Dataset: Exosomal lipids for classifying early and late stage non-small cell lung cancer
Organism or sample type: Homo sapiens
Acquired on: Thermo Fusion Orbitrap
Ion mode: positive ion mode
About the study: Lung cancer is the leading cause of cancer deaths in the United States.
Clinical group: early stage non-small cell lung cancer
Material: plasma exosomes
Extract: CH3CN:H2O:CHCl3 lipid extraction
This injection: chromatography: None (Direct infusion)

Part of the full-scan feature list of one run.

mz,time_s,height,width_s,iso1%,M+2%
853.803,52,7.2e4,102,-,-
578.514,52,6.7e4,38,-,-
945.706,68,6.3e4,81,-,-
1001.696,74,9.2e4,167,-,-
1218.548,79,9.6e4,59,-,-
770.851,84,6.5e4,27,-,-
898.786,90,1.2e6,59,-,-
871.715,95,3.8e5,22,-,-
598.837,95,1.1e5,91,-,-
462.862,95,1.1e5,65,-,-
530.849,95,9.5e4,75,-,-
898.717,95,7.2e4,54,-,-
734.811,95,6.8e4,54,-,-
258.899,95,6.3e4,59,-,-
987.717,95,6.1e4,38,-,-
666.824,100,8.3e4,59,-,-
689.546,100,7.7e4,91,-,-
429.240,100,5.9e4,59,-,-
895.715,106,1.4e6,86,-,-
959.686,106,1.0e5,145,-,-
1024.882,106,6.8e4,43,-,-
881.763,111,2.5e5,54,-,-
1218.582,111,7.9e4,43,-,-
921.730,117,4.3e5,22,-,-
925.762,117,1.2e5,172,-,-
895.727,117,7.1e4,86,-,-
786.825,117,6.6e4,75,-,-
332.316,117,5.6e4,27,-,-
871.715,122,3.6e5,59,-,-
1215.747,122,7.4e4,43,-,-
866.672,122,5.5e4,27,-,-
1218.508,127,1.3e5,59,-,-
907.852,133,5.3e4,22,-,-
822.754,138,5.4e5,59,-,-
921.731,138,4.4e5,124,-,-
759.637,138,6.7e4,48,-,-
920.770,149,9.6e4,366,-,-
792.708,149,7.0e4,210,-,-
812.672,149,6.9e4,54,-,-
842.723,149,6.5e4,38,-,-
924.801,154,2.4e5,86,-,-
578.514,154,1.1e5,54,-,-
418.265,154,7.8e4,38,-,-
502.316,154,7.6e4,145,-,-
901.817,154,7.4e4,97,-,-
759.587,154,7.2e4,172,-,-
256.263,154,7.2e4,102,-,-
437.186,154,7.0e4,59,-,-
665.606,154,6.2e4,108,-,-
761.588,160,6.7e5,205,-,-
895.815,160,7.4e4,32,-,-
904.745,160,7.3e4,43,-,-
530.465,160,7.3e4,70,-,-
913.747,160,6.6e4,43,-,-
898.786,165,1.3e6,108,-,-
851.789,165,1.1e6,355,-,-
822.754,165,6.2e5,81,-,-
789.619,165,1.7e5,86,-,-
1001.791,165,8.4e4,205,-,-
964.708,165,7.7e4,108,-,-
1007.737,165,6.7e4,48,-,-
903.833,165,6.6e4,32,-,-
929.836,165,6.0e4,86,-,-
867.784,170,7.2e4,188,-,-
300.290,170,6.9e4,32,-,-
982.792,170,5.5e4,32,-,-
871.715,176,3.3e5,167,-,-
599.390,176,7.8e4,43,-,-
898.798,176,7.3e4,43,-,-
712.500,176,6.2e4,48,-,-
835.604,181,9.4e4,350,-,-
954.760,181,6.7e4,178,-,-
193.122,187,7.5e4,32,-,-
161.096,187,7.2e4,65,-,-
463.150,192,9.2e4,188,-,-
429.089,192,8.5e4,59,-,-
853.803,192,7.5e4,48,-,-
1024.729,192,5.9e4,48,-,-
236.177,192,5.9e4,38,-,-
386.326,197,7.2e4,65,-,-
388.128,197,6.4e4,188,-,-
796.525,197,6.0e4,43,-,-
980.782,203,7.2e4,102,-,-
789.619,208,1.4e5,65,-,-
513.380,208,7.4e4,124,-,-
373.098,208,7.0e4,172,-,-
282.279,208,6.3e4,54,-,-
739.650,213,6.1e4,48,-,-
895.727,213,5.0e4,43,-,-
895.715,219,1.2e6,22,-,-
964.708,219,8.2e4,124,-,-
903.833,219,5.6e4,38,-,-
924.801,224,2.1e5,43,-,-
352.160,224,8.3e4,269,-,-
836.616,224,7.7e4,242,-,-
689.546,224,6.7e4,81,-,-
669.629,230,6.4e4,32,-,-
986.713,240,1.4e5,38,37,-
895.715,246,1.1e6,32,-,-
822.754,251,5.3e5,70,-,-
